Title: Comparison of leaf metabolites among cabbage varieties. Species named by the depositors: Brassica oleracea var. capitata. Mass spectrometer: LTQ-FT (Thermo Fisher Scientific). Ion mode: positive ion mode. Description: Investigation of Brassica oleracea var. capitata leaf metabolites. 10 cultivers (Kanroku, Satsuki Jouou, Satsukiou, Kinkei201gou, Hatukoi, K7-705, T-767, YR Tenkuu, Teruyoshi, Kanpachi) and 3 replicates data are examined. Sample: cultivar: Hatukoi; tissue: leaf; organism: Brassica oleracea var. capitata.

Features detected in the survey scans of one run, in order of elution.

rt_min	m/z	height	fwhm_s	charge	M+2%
47.43	731.462	1.8e4	12	-	-
47.43	519.138	1.0e4	57	-	-
47.43	746.506	9.3e3	43	-	-
47.46	380.038	2.1e4	12	-	-
47.46	1084.492	1.1e4	32	-	-
47.49	382.029	3.3e4	27	-	-
47.49	709.453	1.4e4	21	-	-
47.49	640.287	8.7e3	20	-	-
47.49	717.525	8.0e3	13	-	-
47.52	825.547	2.0e4	34	-	-
47.52	1082.499	1.4e4	54	-	-
47.52	709.496	1.4e4	23	-	-
47.52	673.480	1.2e4	43	-	-
47.55	308.000	2.9e4	11	-	-
47.55	378.018	1.6e4	25	-	-
47.55	1061.514	1.1e4	29	-	-
47.58	345.282	1.5e4	41	-	-
47.58	855.502	1.4e4	20	-	-
47.58	1119.768	9.8e3	54	-	-
47.61	810.900	2.9e4	14	-	-
47.61	574.491	2.5e4	487	-	-
47.61	310.310	1.8e4	14	-	-
47.61	760.594	1.5e4	31	-	-
47.61	1139.570	9.7e3	55	-	-
47.64	381.035	4.2e4	34	-	-
47.64	497.111	9.5e3	68	-	-
47.67	376.021	2.3e4	23	-	-
47.67	724.464	1.1e4	11	-	-
47.67	1124.537	1.0e4	45	-	-
47.67	941.641	8.0e3	14	-	-
47.67	810.455	7.8e3	29	-	-
47.70	524.371	2.0e4	11	-	-
47.70	381.031	1.1e4	12	-	-
47.70	610.296	1.1e4	20	-	-
47.70	1125.725	9.4e3	13	-	-
47.73	716.459	1.4e4	121	-	-
47.73	377.046	1.4e4	39	-	-
47.73	1134.747	1.1e4	115	-	-
47.73	711.512	9.6e3	11	-	-
47.76	310.310	1.6e4	20	-	-
47.76	803.564	1.1e4	41	-	-
47.76	708.484	9.7e3	27	-	-
47.76	353.724	9.3e3	14	-	-
47.76	628.171	8.2e3	18	-	-
47.79	554.176	5.5e4	310	-	-
47.79	327.271	2.4e4	18	-	-
47.79	716.526	1.7e4	22	-	-
47.79	1022.770	1.2e4	39	-	-
47.79	712.456	9.8e3	31	-	-
47.79	480.158	7.8e3	11	-	-
47.85	715.455	3.9e4	78	-	-
47.85	1165.147	1.2e4	16	-	-
47.88	824.545	3.4e4	300	-	-
47.88	493.117	2.6e4	65	-	-
47.88	1316.743	2.1e4	65	-	-
47.88	1036.776	1.2e4	27	-	-
47.88	1083.501	1.1e4	18	-	-
47.88	704.522	8.8e3	18	-	-
47.91	378.018	1.8e4	22	-	-
47.91	723.460	1.5e4	131	-	-
47.91	716.509	1.2e4	20	-	-
47.91	724.508	9.3e3	20	-	-
47.91	730.530	8.3e3	11	-	-
47.94	353.268	3.2e4	11	-	-
47.94	732.481	2.7e4	123	-	-
47.94	818.413	1.7e4	87	-	-
47.94	596.475	1.6e4	40	-	-
47.94	724.455	1.5e4	41	-	-
47.94	1102.615	1.2e4	14	-	-
47.94	609.238	9.2e3	51	-	-
47.94	600.507	8.9e3	20	-	-
47.97	1139.584	1.0e4	34	-	-
47.97	1391.947	9.4e3	13	-	-
47.97	717.470	9.3e3	40	-	-
48.00	609.269	1.9e4	42	-	-
48.06	716.553	1.6e4	29	-	-
48.06	709.454	1.3e4	47	-	-
48.06	716.598	1.2e4	60	-	-
48.06	710.449	1.1e4	24	-	-
48.06	608.268	1.0e4	38	-	-
48.09	308.000	3.6e4	20	-	-
48.09	1315.740	2.6e4	368	-	-
48.09	327.271	2.2e4	33	-	-
48.12	711.512	1.1e4	24	-	-
48.12	810.437	1.1e4	38	-	-
48.12	1425.038	1.1e4	16	-	-
48.12	669.449	7.9e3	40	-	-
48.15	381.035	4.3e4	20	-	-
48.15	1136.832	1.4e4	22	-	-
48.15	1084.492	1.0e4	35	-	-
48.15	725.472	7.6e3	43	-	-
48.18	541.281	2.4e4	15	-	-
48.18	1139.574	1.1e4	40	-	-
48.21	717.536	1.3e4	58	-	-
48.21	712.469	9.6e3	47	-	-
48.24	716.583	2.7e4	42	-	-
48.24	376.021	2.1e4	27	-	-
48.24	818.915	1.1e4	18	-	-
48.24	1102.636	9.1e3	45	-	-
48.24	717.544	9.1e3	13	-	-
48.24	237.187	8.3e3	38	-	-
48.27	1124.722	3.0e4	15	-	-
48.27	832.534	1.1e4	31	-	-
48.27	728.486	1.0e4	24	-	-
48.27	1119.768	9.9e3	9	-	-
48.27	630.191	8.6e3	24	-	-
48.30	1140.864	1.2e4	29	-	-
48.33	716.534	3.0e4	49	-	-
48.33	1060.513	1.4e4	55	-	-
48.33	1424.029	1.0e4	36	-	-
48.33	1220.781	1.0e4	11	-	-
48.33	612.208	9.3e3	26	-	-
48.36	810.940	8.5e3	20	-	-
48.39	381.035	4.8e4	41	-	-
48.42	826.545	1.2e4	15	-	-
48.42	575.503	8.9e3	26	-	-
48.45	1024.786	1.0e4	16	-	-
48.45	709.511	8.6e3	59	-	-
48.48	309.997	2.8e4	22	-	-
48.48	380.038	2.6e4	7	-	-
48.48	733.475	1.2e4	15	-	-
48.48	725.473	7.7e3	42	-	-
48.51	249.206	1.1e4	66	-	-
48.51	1124.538	8.9e3	11	-	-
48.54	359.746	1.1e4	17	-	-
48.54	1122.644	1.1e4	27	-	-
48.58	704.517	9.8e3	42	-	-
48.58	1102.617	9.5e3	54	-	-
48.58	730.530	7.7e3	26	-	-
48.61	708.440	8.9e3	24	-	-
48.61	269.807	8.8e3	18	-	-
48.61	379.048	8.3e3	37	-	-
48.67	308.000	3.4e4	66	-	-
48.67	352.259	8.6e3	17	-	-
48.70	266.232	1.8e4	93	-	-
48.70	609.269	1.2e4	17	-	-
48.70	269.813	8.5e3	9	-	-
48.73	380.027	2.5e4	9	-	-
48.73	556.173	1.4e4	13	-	-
48.73	1120.653	1.0e4	37	-	-
48.73	610.307	8.8e3	33	-	-
48.76	829.580	9.0e3	28	-	-
48.79	378.018	1.5e4	13	-	-
48.79	555.175	1.3e4	32	-	-
48.79	596.476	9.9e3	65	-	-
48.79	1122.645	8.5e3	19	-	-
48.79	1139.729	8.0e3	42	-	-
48.82	803.564	1.2e4	30	-	-
48.85	327.271	2.3e4	37	-	-
48.85	1139.586	1.2e4	13	-	-
48.85	716.507	8.4e3	15	-	-
48.85	378.050	7.7e3	19	-	-
48.88	541.281	2.1e4	119	-	-
48.91	714.507	2.6e4	99	-	-
48.91	236.186	1.4e4	13	-	-
48.91	378.018	1.3e4	15	-	-
48.91	716.538	1.0e4	15	-	-
48.91	235.186	9.8e3	33	-	-
48.91	1220.785	9.8e3	13	-	-
48.95	731.462	1.3e4	22	-	-
48.95	235.165	8.2e3	45	-	-
48.98	1065.637	1.4e4	50	-	-
48.98	641.271	1.2e4	24	-	-
49.01	827.563	1.5e4	24	-	-
49.01	1022.771	1.5e4	88	-	-
49.01	1101.768	1.2e4	48	-	-
49.01	608.268	1.1e4	19	-	-
49.04	715.510	1.4e4	48	-	-
49.04	712.488	1.2e4	13	-	-
49.07	345.282	1.4e4	9	-	-
49.07	687.487	1.3e4	41	-	-
49.07	726.327	1.0e4	15	-	-
49.10	309.998	2.7e4	48	-	-
49.10	376.021	2.1e4	52	-	-
49.10	378.018	1.8e4	19	-	-
49.10	818.915	1.4e4	48	-	-
49.10	1146.756	1.3e4	50	-	-
49.10	1123.795	1.0e4	45	-	-
49.10	1164.653	9.0e3	30	-	-
49.10	1295.766	7.9e3	15	-	-
49.13	380.037	2.6e4	20	-	-
49.13	1139.570	1.3e4	15	1	-
49.13	377.046	1.3e4	35	-	-
49.13	612.208	1.1e4	32	-	-
49.16	1153.153	1.1e4	9	-	-
49.16	829.580	1.1e4	19	-	-
49.16	702.475	9.8e3	115	-	-
49.19	1125.730	1.3e4	21	-	-
49.19	1142.661	1.2e4	117	-	-
49.19	733.476	1.0e4	13	-	-
49.19	352.260	9.8e3	15	-	-
49.19	708.437	8.1e3	50	-	-
49.22	724.509	7.6e3	52	-	-
49.26	381.035	4.3e4	13	-	-
49.26	704.523	1.2e4	48	-	-
49.26	539.623	1.2e4	33	-	-
49.26	641.271	8.7e3	9	-	-
49.26	1063.515	8.0e3	11	-	-
49.29	379.047	7.7e3	88	-	-
49.32	327.271	2.5e4	35	-	-
49.32	1036.778	1.4e4	28	-	-
49.41	628.195	5.3e4	352	1	-
49.41	308.000	3.5e4	19	-	-
49.41	810.437	1.1e4	28	-	-
49.41	716.460	1.0e4	33	-	-
49.41	378.049	9.1e3	17	-	-
49.44	1062.509	1.6e4	44	-	-
49.44	832.534	1.1e4	64	-	-
49.44	1116.854	9.5e3	20	-	-
49.47	687.496	2.1e4	255	1	-
49.47	764.515	1.8e4	20	1	-
49.47	587.458	1.6e4	31	-	-
49.47	1084.517	1.1e4	38	-	-
49.47	1102.773	8.5e3	35	-	-
49.47	610.211	8.3e3	22	-	-
49.51	1355.781	2.2e4	21	-	-
49.51	1220.780	1.0e4	16	-	-
49.51	497.111	9.6e3	38	-	-
49.53	493.117	2.7e4	136	-	-
49.53	1123.535	2.1e4	33	-	-
49.53	1118.765	1.5e4	36	1	-
49.53	1137.836	1.1e4	12	-	-
49.53	1357.789	9.3e3	14	-	-
49.56	1101.633	2.0e4	144	-	-
49.56	345.282	1.5e4	18	-	-
49.56	1085.694	1.4e4	68	-	-
49.56	599.409	1.2e4	27	-	-
49.56	864.584	1.1e4	21	-	-
49.56	785.461	1.0e4	21	-	-
49.59	1123.719	4.5e4	18	1	-
49.59	308.001	3.9e4	27	-	-
49.59	378.018	2.1e4	31	-	-
49.59	782.571	1.6e4	54	-	-
49.59	1183.665	1.4e4	27	2	-
49.59	377.046	1.3e4	29	-	-
49.59	1295.767	1.1e4	43	-	-
49.59	738.508	9.6e3	16	-	-
49.59	1123.795	9.3e3	41	-	-
49.59	919.655	9.2e3	29	-	-
49.62	309.997	3.0e4	9	-	-
49.62	626.478	1.5e4	25	-	-
49.62	235.186	1.2e4	58	-	-
49.62	470.357	1.2e4	20	-	-
49.62	759.572	1.2e4	12	-	-
49.62	703.214	8.9e3	27	-	-
49.65	769.487	3.7e4	27	1	-
49.65	764.492	2.3e4	27	-	-
49.65	575.502	9.6e3	22	-	-
49.65	731.463	9.1e3	11	-	-
49.65	729.495	7.7e3	14	-	-
49.68	1356.784	2.2e4	21	-	-
49.68	376.022	2.2e4	12	-	-
49.68	1153.152	9.4e3	18	-	-
49.71	309.997	2.5e4	9	-	-
49.71	1140.578	9.4e3	75	-	-
49.71	376.051	8.8e3	23	-	-
49.71	811.375	8.1e3	58	-	-
49.74	336.326	1.8e4	20	-	-
49.74	1101.613	1.7e4	109	1	-
49.74	765.520	1.7e4	9	-	-
49.74	1125.612	1.6e4	135	-	-
49.74	1141.866	1.5e4	104	-	-
49.74	1122.535	1.4e4	29	-	-
49.74	269.812	1.3e4	27	-	-
49.74	585.430	1.2e4	25	-	-
49.74	610.296	1.0e4	29	-	-
49.74	747.469	9.1e3	29	-	-
49.77	1146.755	1.2e4	22	-	-
49.77	765.495	9.1e3	25	-	-
49.80	850.252	1.0e4	18	-	-
49.80	223.457	7.9e3	29	-	-
49.83	728.489	7.7e3	34	-	-
49.86	1114.736	7.7e3	23	-	-
49.89	309.997	2.9e4	14	-	-
49.89	826.560	2.9e4	110	-	-
49.89	615.405	1.7e4	22	-	-
49.89	1104.707	1.5e4	34	-	-
49.92	609.269	1.5e4	30	-	-
49.92	359.740	1.2e4	18	-	-
49.92	1321.777	1.0e4	53	-	-
49.95	556.441	1.4e4	12	-	-
49.95	1137.835	1.1e4	65	-	-
49.98	1495.839	1.7e4	146	-	-
49.98	1139.850	1.2e4	38	-	-
49.98	729.447	9.0e3	23	-	-
50.01	1100.714	4.1e4	232	-	-
50.01	726.475	9.7e3	18	-	-
50.07	1102.618	1.0e4	12	-	-
50.07	1084.622	1.0e4	12	-	-
50.10	495.114	3.5e4	221	-	-
50.10	610.211	1.0e4	16	-	-
50.10	1088.524	8.3e3	16	-	-
50.13	713.504	9.4e3	26	-	-
50.16	382.029	3.8e4	108	-	-
50.16	1218.777	2.9e4	189	-	-
50.16	828.576	2.3e4	193	-	-
50.16	470.357	8.8e3	36	-	-
50.19	308.000	3.6e4	29	-	-
50.19	309.998	2.8e4	11	-	-
50.19	376.022	2.4e4	33	-	-
50.19	378.018	2.3e4	22	-	-
50.19	512.416	1.7e4	9	-	-
50.25	1140.863	1.8e4	59	-	-
50.25	235.173	1.1e4	8	-	-
50.28	1219.780	2.6e4	96	1	-
50.28	1443.051	2.0e4	31	1	-
50.28	1439.021	1.5e4	30	-	-
50.28	1102.616	1.1e4	48	-	-
50.31	1441.036	1.8e4	26	-	-
50.31	945.674	1.1e4	15	-	-
50.31	781.541	1.0e4	7	-	-
50.31	754.545	9.1e3	17	-	-
50.31	758.497	8.1e3	27	-	-
50.31	702.537	7.8e3	52	-	-
50.35	377.046	1.5e4	26	-	-
50.35	1341.843	1.1e4	28	-	-
50.38	802.560	2.8e4	126	1	-
50.38	468.389	1.9e4	20	-	-
50.38	1464.120	1.7e4	20	1	-
50.38	1146.755	1.3e4	41	-	-
50.38	1419.050	9.3e3	20	-	-
50.41	759.573	1.9e4	102	-	-
50.41	1176.196	1.5e4	20	2	-
50.41	1417.038	1.5e4	24	-	-
50.41	1465.023	1.1e4	13	-	-
50.41	223.460	1.0e4	15	-	-
50.44	381.035	4.3e4	13	-	-
50.44	1082.499	1.0e4	80	-	-
50.47	366.272	1.8e4	28	-	-
50.47	1147.759	1.2e4	57	-	-
50.47	1134.746	1.1e4	63	-	-
50.50	1340.839	2.0e4	22	-	-
50.50	555.175	1.2e4	15	-	-
50.50	1442.040	1.1e4	30	-	-
50.50	223.453	1.0e4	20	-	-
50.50	1466.033	9.6e3	36	-	-
50.53	382.029	3.2e4	31	-	-
50.53	780.538	1.5e4	29	-	-
50.53	1138.848	1.5e4	97	-	-
50.53	1440.026	1.2e4	26	-	-
50.56	758.570	3.6e4	95	-	-
50.56	1114.846	2.6e4	123	-	-
50.56	1495.839	1.3e4	20	-	-
50.56	781.518	1.2e4	16	-	-
50.56	773.517	1.1e4	11	-	-
50.56	1139.697	9.0e3	25	-	-
50.56	829.579	8.8e3	15	-	-
50.56	1084.518	7.6e3	25	-	-
50.59	537.149	1.0e4	44	-	-
50.59	1125.762	8.5e3	79	-	-
50.62	630.191	1.3e4	31	-	-
50.62	610.273	9.1e3	20	-	-
50.62	497.111	8.8e3	26	-	-
50.62	768.548	8.7e3	18	-	-
50.62	781.541	8.5e3	11	-	-
50.65	769.566	2.7e4	41	-	-
50.65	751.537	1.5e4	16	-	-
50.65	269.809	9.9e3	21	-	-
50.65	611.168	9.1e3	16	-	-
50.65	810.437	8.3e3	25	-	-
50.68	589.483	2.0e4	36	-	-
50.68	378.018	1.8e4	11	-	-
50.68	1139.570	1.5e4	82	-	-
50.71	1115.849	1.7e4	56	-	-
50.71	1037.780	1.4e4	18	-	-
50.71	376.051	1.1e4	14	-	-
50.74	781.558	5.8e4	75	-	-
50.74	308.000	4.3e4	12	-	-
50.74	376.021	2.1e4	31	-	-
50.74	945.673	1.1e4	14	-	-
50.74	726.481	9.3e3	14	-	-
50.77	1024.786	1.3e4	117	-	-
50.77	1084.495	1.2e4	20	-	-
50.77	919.655	1.2e4	63	-	-
50.77	707.434	1.0e4	26	-	-
50.77	590.486	1.0e4	26	-	-
50.77	685.496	7.9e3	21	-	-
50.80	768.563	4.6e4	39	-	-
50.80	382.029	3.2e4	9	-	-
50.80	998.770	2.8e4	72	-	-
50.80	1021.767	2.3e4	39	1	-
50.80	740.523	1.1e4	113	-	-
50.80	610.211	8.7e3	25	-	-
50.83	828.657	1.5e4	40	-	-
50.83	311.994	1.2e4	79	-	-
50.86	1023.784	2.0e4	57	-	-
50.86	1092.841	1.6e4	80	-	-
50.88	381.035	4.8e4	24	1	-
50.88	997.766	4.0e4	125	-	-
50.88	1019.751	2.6e4	42	1	-
50.88	1083.619	8.9e3	23	-	-
50.91	850.253	1.8e4	46	1	-
50.91	782.573	1.3e4	9	-	-
50.91	685.452	9.4e3	73	-	-
50.94	1015.796	1.9e4	84	-	-
50.94	1495.811	1.6e4	17	-	-
50.94	705.526	1.3e4	35	-	-
50.94	359.750	1.2e4	23	-	-
50.94	728.485	9.6e3	10	-	-
50.97	382.029	4.0e4	23	-	-
